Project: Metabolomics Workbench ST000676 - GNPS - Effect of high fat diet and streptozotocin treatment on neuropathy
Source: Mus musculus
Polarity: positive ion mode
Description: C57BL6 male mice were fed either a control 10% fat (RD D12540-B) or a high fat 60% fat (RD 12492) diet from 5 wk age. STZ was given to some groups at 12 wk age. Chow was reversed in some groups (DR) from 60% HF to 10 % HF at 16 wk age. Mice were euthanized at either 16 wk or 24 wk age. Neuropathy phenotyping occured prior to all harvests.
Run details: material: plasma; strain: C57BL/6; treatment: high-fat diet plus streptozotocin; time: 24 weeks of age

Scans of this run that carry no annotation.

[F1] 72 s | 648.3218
mz: 485.2038, 507.2537, 566.3224, 588.3062, 590.3116, 590.3333, 648.3203
RA: 17, 36, 100, 11, 6, 6, 96

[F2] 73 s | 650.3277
mz: 104.1083, 184.0725, 531.2374, 534.2867, 566.3260, 567.3156, 568.3329, 582.2909, 590.3071, 650.3287
RA: 4, 18, 4, 4, 4, 5, 15, 8, 14, 100

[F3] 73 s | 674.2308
mz: 503.3122, 509.2018, 592.3027, 592.3333, 606.3152, 614.1829, 614.2943, 616.1768, 657.5000, 674.2282
RA: 8, 7, 8, 14, 7, 100, 15, 77, 8, 31

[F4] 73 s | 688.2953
mz: 531.2375, 547.2228, 585.1793, 585.2101, 590.3254, 604.3117, 606.2958, 628.2752, 653.2842, 688.2971
RA: 8, 18, 14, 7, 43, 10, 68, 6, 8, 100

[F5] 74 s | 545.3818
mz: 86.0973, 104.1076, 105.1107, 124.9998, 184.0728, 185.0760, 527.3327, 543.6046
RA: 4, 18, 5, 7, 100, 42, 57, 7

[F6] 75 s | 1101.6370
mz: 499.2216, 523.2247, 544.3341, 558.2961, 566.3236, 568.3528, 582.2944, 590.3240, 1087.6748, 1101.6333
RA: 1, 1, 1, 10, 1, 1, 11, 1, 1, 100

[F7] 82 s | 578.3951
mz: 184.0730, 502.3282, 520.3394, 578.3931
RA: 12, 7, 100, 13

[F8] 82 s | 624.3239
mz: 461.2049, 483.2481, 503.1867, 542.3217, 564.2408, 564.3027, 624.3188
RA: 28, 36, 33, 100, 16, 15, 95

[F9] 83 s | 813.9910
mz: 483.2466, 507.2523, 520.3392, 542.3195, 544.3384, 566.3217, 813.9813
RA: 18, 12, 12, 100, 15, 50, 48

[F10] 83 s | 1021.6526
mz: 496.3414, 520.3406, 544.3383
RA: 6, 100, 16

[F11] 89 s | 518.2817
mz: 104.1074, 146.9814, 313.2744, 459.2490
RA: 6, 16, 24, 100

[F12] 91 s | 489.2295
mz: 59.0616, 105.0696, 119.0487, 120.0914, 176.1564, 369.1707, 416.2169, 472.2711, 472.3217, 489.2306
RA: 9, 10, 5, 4, 3, 4, 20, 14, 4, 100

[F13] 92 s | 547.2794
mz: 104.1073, 184.0730, 185.0758, 529.3484
RA: 13, 100, 26, 40

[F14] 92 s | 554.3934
mz: 184.0736, 478.3307, 496.3409, 554.3948
RA: 18, 9, 100, 14

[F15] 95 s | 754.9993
mz: 184.0724, 459.2483, 478.3334, 496.3382, 518.3219, 754.9971
RA: 6, 16, 4, 71, 100, 18

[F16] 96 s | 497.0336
mz: 86.0970, 104.1070, 105.1105, 124.9998, 184.0729, 185.0760, 314.2762, 478.3304, 479.3334
RA: 5, 23, 5, 9, 100, 27, 6, 12, 48

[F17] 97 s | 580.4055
mz: 184.0727, 522.3574
RA: 39, 100

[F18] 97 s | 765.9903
mz: 459.2496, 518.3219, 765.9870
RA: 19, 100, 26

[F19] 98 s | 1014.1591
mz: 459.2483, 460.2512, 518.3229, 519.3272, 1014.1589
RA: 24, 5, 100, 39, 78

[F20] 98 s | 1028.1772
mz: 496.3426, 518.3254, 519.3205, 991.6791, 992.6501, 992.6883, 1013.6618, 1014.6633, 1015.6598, 1028.1696
RA: 13, 8, 4, 16, 4, 8, 20, 17, 8, 100

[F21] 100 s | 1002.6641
mz: 496.3352, 518.3211, 991.6770, 992.6830, 1002.6600
RA: 22, 10, 74, 6, 100

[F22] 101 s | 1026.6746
mz: 459.2501, 496.3410, 518.3218, 544.3406, 1013.6520, 1014.6648, 1026.6626
RA: 3, 3, 42, 11, 75, 4, 100

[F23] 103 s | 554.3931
mz: 184.0728, 478.3304, 496.3405, 554.3946
RA: 12, 9, 100, 14

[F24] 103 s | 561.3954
mz: 104.1063, 105.1095, 501.2380, 502.2408, 561.3983
RA: 3, 1, 3, 23, 100

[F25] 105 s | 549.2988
mz: 59.0625, 184.0729, 185.0766, 435.1732, 493.2125, 531.3641, 547.5399
RA: 60, 100, 28, 9, 5, 14, 5

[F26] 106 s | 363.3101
mz: 89.0612, 133.0841, 195.1220, 281.1819, 285.1626, 302.0176, 303.1666, 346.0046, 346.0262, 363.3154
RA: 16, 11, 100, 76, 20, 12, 11, 12, 15, 62

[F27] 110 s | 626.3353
mz: 463.2182, 485.2657, 544.3364, 566.3231, 568.3449, 626.3392
RA: 20, 28, 100, 12, 9, 91

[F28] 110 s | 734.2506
mz: 616.1774, 674.2299, 734.2493
RA: 100, 24, 14

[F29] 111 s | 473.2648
mz: 59.0617, 59.0873, 119.0827, 184.9113, 301.1354, 327.2965, 432.1687, 473.2628
RA: 13, 1, 1, 1, 1, 1, 1, 100

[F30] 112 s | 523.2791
mz: 104.1076, 105.1105, 124.9993, 184.0736, 185.0764, 340.2926, 505.3495, 521.6981
RA: 26, 8, 6, 100, 33, 8, 71, 6

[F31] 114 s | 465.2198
mz: 119.0852, 167.0643, 220.1245, 223.1451, 225.0714, 235.1466, 237.1640, 281.1063, 331.1468, 465.2216
RA: 10, 8, 37, 11, 9, 100, 30, 9, 54, 28

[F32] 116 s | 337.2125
mz: 59.0630, 89.0603, 151.0958, 152.0994, 279.0943, 319.1958, 320.2879, 337.2128
RA: 100, 7, 27, 15, 6, 66, 21, 52

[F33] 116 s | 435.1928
mz: 117.0097, 147.0202, 159.0208, 165.0310, 183.0415, 229.0033, 379.1072, 417.1601
RA: 15, 12, 5, 31, 40, 100, 21, 6

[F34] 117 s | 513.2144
mz: 457.1528, 513.2154
RA: 100, 38

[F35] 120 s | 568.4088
mz: 184.0731, 492.3457, 510.3566, 568.4097
RA: 11, 7, 100, 15

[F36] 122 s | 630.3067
mz: 100.1101, 119.0847, 411.1778, 473.2608, 527.2070, 531.2740, 531.2994, 532.3426, 548.3078, 548.3372
RA: 18, 30, 15, 22, 47, 67, 16, 100, 33, 19

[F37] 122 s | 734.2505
mz: 616.1782, 674.2352, 734.2485
RA: 100, 21, 12

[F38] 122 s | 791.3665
mz: 301.1402, 302.1490, 457.1517, 510.3615, 512.2222, 513.2117, 532.3359, 616.1574, 616.1934, 791.3746
RA: 6, 6, 100, 6, 5, 86, 11, 5, 8, 95

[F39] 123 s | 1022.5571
mz: 492.3461, 510.3593, 532.3410, 533.3397, 534.3445
RA: 99, 5, 100, 12, 8

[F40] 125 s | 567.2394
mz: 59.0628, 447.2704, 447.2871, 507.2370, 507.2992, 508.2621, 509.3881, 526.2316, 526.2883, 567.2385
RA: 12, 3, 3, 5, 4, 4, 3, 9, 2, 100

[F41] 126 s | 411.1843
mz: 105.0678, 133.0646, 280.1963, 295.2173, 296.1816, 301.1445, 304.6948, 371.2219, 393.3305, 411.1869
RA: 6, 58, 8, 5, 22, 5, 16, 7, 13, 100

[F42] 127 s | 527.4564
mz: 89.0592, 133.0849, 134.0898, 177.1115, 327.2000, 328.2054, 454.1278, 471.1110, 510.1866, 510.4079
RA: 16, 31, 9, 14, 93, 80, 25, 10, 100, 39

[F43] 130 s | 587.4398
mz: 59.0657, 99.0942, 101.1072, 101.1153, 471.0896, 471.1073, 475.0558, 531.1229, 587.4360, 587.4464
RA: 9, 15, 9, 6, 13, 19, 13, 100, 24, 7

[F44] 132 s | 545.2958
mz: 59.0624, 104.1097, 184.0750, 185.0792, 483.1714, 486.2588, 527.2820, 527.3295, 528.3423, 545.2949
RA: 8, 5, 18, 6, 6, 15, 6, 11, 4, 100

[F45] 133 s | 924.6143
mz: 195.1230, 377.3286, 394.3528, 531.2725, 546.3556, 924.6202
RA: 21, 49, 100, 4, 5, 19

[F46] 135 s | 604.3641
mz: 74.0979, 146.9805, 341.3044, 441.3376, 487.2820, 546.3542
RA: 7, 6, 13, 4, 42, 100

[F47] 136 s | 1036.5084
mz: 397.2001, 506.3781, 531.2772, 546.3572, 547.2732, 547.3663, 548.3038, 548.3635, 916.5017, 1036.5101
RA: 10, 10, 100, 38, 8, 16, 40, 18, 5, 78

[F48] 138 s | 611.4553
mz: 184.0714, 295.1949, 506.3607, 524.3713, 551.4312, 611.4612
RA: 11, 71, 5, 100, 77, 20

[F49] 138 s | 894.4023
mz: 521.1364, 594.1700, 616.1785, 638.1597, 656.1699, 894.4017
RA: 4, 9, 4, 73, 12, 100

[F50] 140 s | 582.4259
mz: 184.0731, 506.3614, 524.3712, 582.4240
RA: 11, 9, 100, 14

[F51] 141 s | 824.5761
mz: 465.2366, 487.2785, 546.3531, 568.3334, 824.5767
RA: 13, 12, 75, 8, 100

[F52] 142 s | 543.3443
mz: 104.1074, 240.0994, 341.3053, 459.2205, 503.2442, 506.2947, 506.3611, 513.8116, 541.6188, 543.3464
RA: 7, 1, 3, 3, 1, 3, 12, 4, 1, 100

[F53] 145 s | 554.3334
mz: 104.1074, 321.0302, 377.0916, 433.1542, 487.2815, 496.3423, 503.2491, 537.2003, 546.3525, 554.3364
RA: 13, 6, 6, 3, 21, 21, 8, 24, 60, 100

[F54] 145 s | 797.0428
mz: 487.2815, 524.3731, 546.3554, 797.0408
RA: 12, 71, 100, 16

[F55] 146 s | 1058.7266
mz: 524.3724, 546.3531, 1047.7393, 1048.7434, 1058.7239
RA: 20, 11, 100, 7, 95

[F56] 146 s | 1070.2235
mz: 487.2804, 488.2839, 546.3542, 547.3583, 1070.2217
RA: 20, 5, 91, 38, 100

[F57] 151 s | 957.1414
mz: 546.3560, 616.1776, 617.1782, 674.2312, 675.2389, 816.0157, 957.1497
RA: 11, 66, 100, 18, 28, 5, 29

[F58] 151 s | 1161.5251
mz: 524.3719, 525.3739, 546.3545, 547.3681, 741.2704, 1161.5343
RA: 13, 11, 1, 1, 1, 100

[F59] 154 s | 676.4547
mz: 184.0729, 616.1802, 676.4568
RA: 4, 100, 21

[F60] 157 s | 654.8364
mz: 337.0244, 393.0874, 525.1837, 581.2452, 582.2487, 637.3081, 638.3130
RA: 5, 5, 15, 50, 17, 100, 55

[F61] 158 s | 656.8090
mz: 527.1917, 581.2410, 582.2469, 583.2502, 616.1865, 637.3088, 639.3148, 640.3195, 654.3336, 656.8094
RA: 7, 28, 9, 34, 6, 88, 100, 13, 14, 35

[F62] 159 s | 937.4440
mz: 301.1423, 659.2893, 937.4442
RA: 40, 100, 94

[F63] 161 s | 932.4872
mz: 581.2435, 637.3073, 654.3342, 932.4832
RA: 9, 100, 56, 18

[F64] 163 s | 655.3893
mz: 525.1823, 526.1857, 581.2456, 582.2479, 637.3085, 638.3101
RA: 5, 10, 12, 30, 7, 100

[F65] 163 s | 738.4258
mz: 102.0904, 102.1281, 525.1819, 581.2426, 637.3037, 738.4162
RA: 3, 17, 2, 11, 37, 100

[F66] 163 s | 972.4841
mz: 581.2425, 637.3080, 638.3162, 654.3346, 972.4866
RA: 12, 100, 8, 40, 34

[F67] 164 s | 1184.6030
mz: 397.2020, 531.2769, 548.3001, 637.3085, 654.3337, 1184.6078
RA: 6, 100, 12, 12, 6, 52

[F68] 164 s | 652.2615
mz: 184.0713, 635.2912, 650.3561
RA: 27, 100, 7

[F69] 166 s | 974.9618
mz: 581.2512, 618.1833, 637.3064, 638.3045, 654.3271, 654.3439, 659.2931, 943.9208, 966.4512, 974.9569
RA: 6, 6, 85, 13, 6, 8, 67, 6, 6, 100

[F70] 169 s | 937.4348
mz: 301.1411, 659.2869, 937.4451
RA: 31, 90, 100

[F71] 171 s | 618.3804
mz: 88.0758, 88.1124, 119.0855, 500.1527, 531.2742, 559.1667, 560.3707, 618.3764
RA: 1, 26, 1, 2, 7, 10, 3, 100

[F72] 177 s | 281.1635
mz: 149.0230, 150.0262, 151.0278, 206.0906, 207.0915, 281.1636
RA: 56, 85, 100, 8, 18, 23

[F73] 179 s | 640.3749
mz: 101.1085, 102.1281, 539.2480, 539.2709, 605.2900, 623.2767, 640.3770
RA: 2, 20, 3, 2, 1, 2, 100

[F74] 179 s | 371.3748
mz: 59.0622, 88.1108, 129.0535, 166.9505, 266.9904, 268.9792, 353.3062, 354.3417, 355.0934, 371.3697
RA: 65, 18, 19, 16, 13, 26, 7, 15, 10, 100

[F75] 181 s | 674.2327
mz: 614.1806, 616.1748, 674.2257
RA: 100, 78, 14

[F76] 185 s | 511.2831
mz: 59.0626, 142.9378, 184.0696, 185.0840, 466.9178, 476.2189, 493.3331, 494.2395, 494.4372, 511.2772
RA: 3, 46, 7, 3, 4, 11, 5, 11, 8, 100

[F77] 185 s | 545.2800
mz: 183.0407, 229.0013, 379.1046, 435.1688, 545.2787
RA: 13, 28, 9, 100, 49

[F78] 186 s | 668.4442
mz: 59.0632, 369.3503, 595.2610, 610.3250, 632.1608, 651.3153, 651.3377, 651.5106, 666.3301, 668.4377
RA: 9, 1, 7, 2, 13, 7, 1, 2, 2, 100

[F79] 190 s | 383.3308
mz: 301.1410, 323.2254, 324.2316, 341.2354, 383.3278
RA: 47, 68, 4, 3, 100

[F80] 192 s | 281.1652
mz: 122.0315, 149.0226, 150.0260, 151.0281, 206.0894, 207.0915, 281.1668
RA: 4, 50, 80, 100, 8, 16, 23

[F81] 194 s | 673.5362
mz: 329.2438, 367.2830, 389.2657, 673.5364
RA: 100, 21, 7, 65

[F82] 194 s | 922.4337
mz: 521.1384, 594.1699, 638.1607, 656.1703, 922.4341
RA: 3, 7, 63, 11, 100

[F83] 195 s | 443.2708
mz: 309.2104, 323.2264, 383.2497, 443.2653
RA: 68, 91, 32, 100

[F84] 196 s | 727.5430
mz: 309.2088, 383.2478, 443.2683, 667.5195
RA: 11, 7, 24, 100

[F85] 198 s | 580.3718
mz: 219.1718, 301.1404, 302.1445
RA: 15, 92, 100

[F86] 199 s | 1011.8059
mz: 653.4973, 667.5208, 727.4636, 727.5474, 951.6237, 951.7036, 951.7952, 1011.8150
RA: 5, 74, 5, 12, 9, 10, 6, 100

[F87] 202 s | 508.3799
mz: 88.1123, 118.1144, 118.1234, 407.2147, 446.2233, 455.3479, 473.2827, 473.3470, 491.4471, 508.3778
RA: 44, 2, 2, 2, 7, 3, 2, 6, 4, 100

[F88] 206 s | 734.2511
mz: 616.1786, 638.1624, 674.2343, 734.2510
RA: 100, 5, 24, 13

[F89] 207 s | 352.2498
mz: 74.0977, 279.0916, 352.2542
RA: 100, 6, 53

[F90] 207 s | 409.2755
mz: 149.0230, 150.0258, 167.0324, 168.0373, 279.1548, 280.1614, 349.2390, 392.2869, 409.2725
RA: 84, 44, 16, 8, 6, 11, 9, 100, 21

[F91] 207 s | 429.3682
mz: 59.0615, 429.3697
RA: 77, 100

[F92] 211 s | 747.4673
mz: 276.0974, 438.2106, 506.1877, 562.2563, 600.2930, 618.3140, 674.3753, 730.4123, 730.4410, 747.4736
RA: 8, 11, 38, 38, 7, 100, 39, 7, 15, 78

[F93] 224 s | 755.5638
mz: 126.0212, 337.2511, 355.2609, 462.2679, 480.2777, 498.2874, 738.5332, 755.5575
RA: 4, 6, 5, 25, 100, 56, 43, 58

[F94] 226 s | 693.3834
mz: 59.0626, 301.1421, 302.1454, 303.1476, 413.2681, 414.2708, 415.2742, 633.1748, 693.3824
RA: 4, 4, 4, 2, 5, 13, 11, 3, 100

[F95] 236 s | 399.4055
mz: 59.0626, 88.1137, 175.0189, 296.2896, 317.1107, 338.9674, 341.3499, 381.3079, 381.3414, 399.4041
RA: 47, 5, 5, 4, 18, 18, 16, 5, 3, 100

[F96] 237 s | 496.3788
mz: 184.0753, 414.2684, 419.3452, 435.3210, 453.3302, 461.3651, 478.2372, 478.3678, 478.3963, 496.3731
RA: 7, 38, 3, 2, 9, 11, 2, 11, 7, 100

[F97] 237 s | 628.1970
mz: 223.0620, 267.0018, 281.0485, 297.0848, 341.0193, 355.0711, 371.1016, 429.0829, 445.1198, 628.1928
RA: 20, 15, 15, 8, 15, 83, 100, 9, 25, 83

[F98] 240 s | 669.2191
mz: 59.0627, 219.1721, 279.0969, 413.2597, 596.3762, 616.1768, 623.1904, 633.1786, 652.1500, 669.2234
RA: 14, 14, 15, 6, 7, 75, 8, 10, 12, 100

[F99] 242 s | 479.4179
mz: 88.1128, 89.1161
RA: 100, 24

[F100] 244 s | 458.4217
mz: 88.1121, 159.0845, 333.3131, 351.3172, 352.3259, 353.3339, 381.3081, 423.3301, 423.3522, 441.3474
RA: 42, 8, 7, 9, 12, 33, 8, 12, 7, 100
